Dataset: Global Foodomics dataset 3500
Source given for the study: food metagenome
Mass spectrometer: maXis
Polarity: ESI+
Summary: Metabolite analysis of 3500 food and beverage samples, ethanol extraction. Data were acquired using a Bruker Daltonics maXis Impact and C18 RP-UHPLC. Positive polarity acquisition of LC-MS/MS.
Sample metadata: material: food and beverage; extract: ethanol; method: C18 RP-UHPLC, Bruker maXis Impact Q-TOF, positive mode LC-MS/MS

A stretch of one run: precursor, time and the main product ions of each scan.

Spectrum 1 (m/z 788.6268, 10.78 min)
608.5618 1.000
626.5731 0.525
280.2636 0.423
609.5647 0.347
184.0737 0.300
262.2542 0.243
627.5743 0.243
785.4995 0.240
786.0126 0.219
590.5524 0.218

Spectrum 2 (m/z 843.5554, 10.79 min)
843.5553 1.000
184.0738 0.296
599.5030 0.092
701.6510 0.063
600.5057 0.052
702.6487 0.046
475.2849 0.025
417.2470 0.025
533.3392 0.023
707.4479 0.023

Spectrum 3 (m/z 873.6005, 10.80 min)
873.6016 1.000
184.0753 0.048
679.4633 0.040
575.5076 0.038
447.2959 0.023
563.3784 0.019
186.1264 0.018
215.1467 0.016
737.5034 0.016

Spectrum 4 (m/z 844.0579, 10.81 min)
844.0569 1.000
184.0735 0.344
599.5051 0.098
701.6463 0.055
475.2894 0.051
600.5023 0.044
337.2770 0.037
417.2448 0.034
702.6564 0.030
591.3762 0.029

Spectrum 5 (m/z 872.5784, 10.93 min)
872.5759 1.000
184.0733 0.081
533.3337 0.039
649.4182 0.037
591.3643 0.030
475.2887 0.026
575.5067 0.024
707.4427 0.024
417.2453 0.023
765.5026 0.021

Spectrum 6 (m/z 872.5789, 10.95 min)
872.5762 1.000
533.3275 0.046
184.0713 0.033
591.3729 0.033
475.2866 0.031
200.1208 0.029
417.2449 0.025
707.4476 0.025
575.5015 0.023
870.5903 0.021

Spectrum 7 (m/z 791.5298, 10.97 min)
791.5289 1.000
535.2870 0.097
511.2857 0.055
615.4933 0.038
536.2929 0.032
616.4971 0.023
512.2966 0.014
184.0743 0.013
313.2739 0.013
491.2980 0.009

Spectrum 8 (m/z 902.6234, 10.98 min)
902.6226 1.000
601.5137 0.033
389.2479 0.029
737.4963 0.028
621.4064 0.027
87.0456 0.024
117.0896 0.024
305.9814 0.022
447.2984 0.019
795.5413 0.019

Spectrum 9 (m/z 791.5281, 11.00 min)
791.5300 1.000
535.2889 0.120
511.2862 0.070
339.2896 0.066
337.2717 0.060
536.2921 0.056
615.4944 0.041
184.0755 0.040
601.5165 0.037
338.2848 0.018

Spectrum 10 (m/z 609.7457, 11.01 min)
609.7445 1.000
310.3145 0.051
311.3127 0.044

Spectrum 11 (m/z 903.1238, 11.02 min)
903.1225 1.000
901.5974 0.086
601.5239 0.038
447.2894 0.036
679.4641 0.033
389.2624 0.030
563.3773 0.026
99.0812 0.023
175.1346 0.021
186.1240 0.020

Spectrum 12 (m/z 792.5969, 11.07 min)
792.5971 1.000
262.2517 0.009

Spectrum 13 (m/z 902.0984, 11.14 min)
902.0992 1.000
475.2920 0.026
87.0438 0.025
879.0897 0.024
823.5392 0.023
601.5179 0.022
765.4963 0.020
157.1208 0.019
650.4178 0.018
707.4484 0.018

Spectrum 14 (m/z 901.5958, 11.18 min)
901.5988 1.000
707.4490 0.040
475.2860 0.036
765.4899 0.032
649.3997 0.029
533.3342 0.027
305.9807 0.025
899.1140 0.021

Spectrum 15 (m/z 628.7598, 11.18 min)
629.0924 1.000
628.7595 0.958
628.0840 0.062
628.4252 0.030

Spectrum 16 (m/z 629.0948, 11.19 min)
629.0940 1.000
445.2731 0.041

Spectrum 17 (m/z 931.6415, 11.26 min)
931.6371 1.000
763.5046 0.028
563.3786 0.023
99.0824 0.023
157.1252 0.023
762.5198 0.022
881.5833 0.021
164.0016 0.021
505.3327 0.017
881.5400 0.017

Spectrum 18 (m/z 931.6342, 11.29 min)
931.6310 1.000
200.1216 0.042
417.2469 0.039
762.5016 0.038
649.4137 0.033
928.1408 0.030
763.4987 0.026
929.1553 0.026
175.1322 0.024
707.4655 0.023

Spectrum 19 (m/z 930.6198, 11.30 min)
930.6169 1.000
649.4080 0.040
117.0922 0.027
707.4561 0.027
763.5079 0.026
762.5052 0.026
87.0447 0.025
533.3372 0.023
928.6307 0.023
928.1469 0.021

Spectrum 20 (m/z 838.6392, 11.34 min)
838.6386 1.000
184.0714 0.011
662.6095 0.008

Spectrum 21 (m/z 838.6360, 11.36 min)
838.6376 1.000
184.0727 0.019
756.5117 0.011
680.6357 0.009

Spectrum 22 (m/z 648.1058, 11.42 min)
648.1056 1.000
525.3496 0.037
337.1049 0.035
563.3696 0.022
645.5023 0.022

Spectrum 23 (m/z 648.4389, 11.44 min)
648.4390 1.000
447.2970 0.021
563.3762 0.014

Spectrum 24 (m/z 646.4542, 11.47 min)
380.2468 1.000
632.0897 0.791
505.3298 0.784

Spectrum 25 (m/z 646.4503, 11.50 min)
632.0912 1.000
467.3149 0.972
481.3063 0.833
621.4203 0.681

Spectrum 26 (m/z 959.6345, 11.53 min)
959.6392 1.000
591.3596 0.043
87.0470 0.029
957.1613 0.027
475.2884 0.026
117.0925 0.023
447.3043 0.023

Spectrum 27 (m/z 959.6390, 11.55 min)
959.6400 1.000
591.3730 0.040
707.4518 0.035
475.2896 0.031
117.0941 0.030
881.5789 0.029

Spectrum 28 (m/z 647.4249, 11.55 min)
647.4240 1.000
632.0818 0.095
563.3738 0.080
632.4216 0.066
409.2692 0.062

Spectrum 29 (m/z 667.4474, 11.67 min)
667.4490 1.000
652.0907 0.031
409.2617 0.031
438.2859 0.025
447.2941 0.025
651.4377 0.023

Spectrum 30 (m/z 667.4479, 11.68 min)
667.4512 1.000
651.4376 0.039
496.3267 0.032
651.7852 0.026
466.2941 0.024
438.7925 0.023
389.2632 0.021
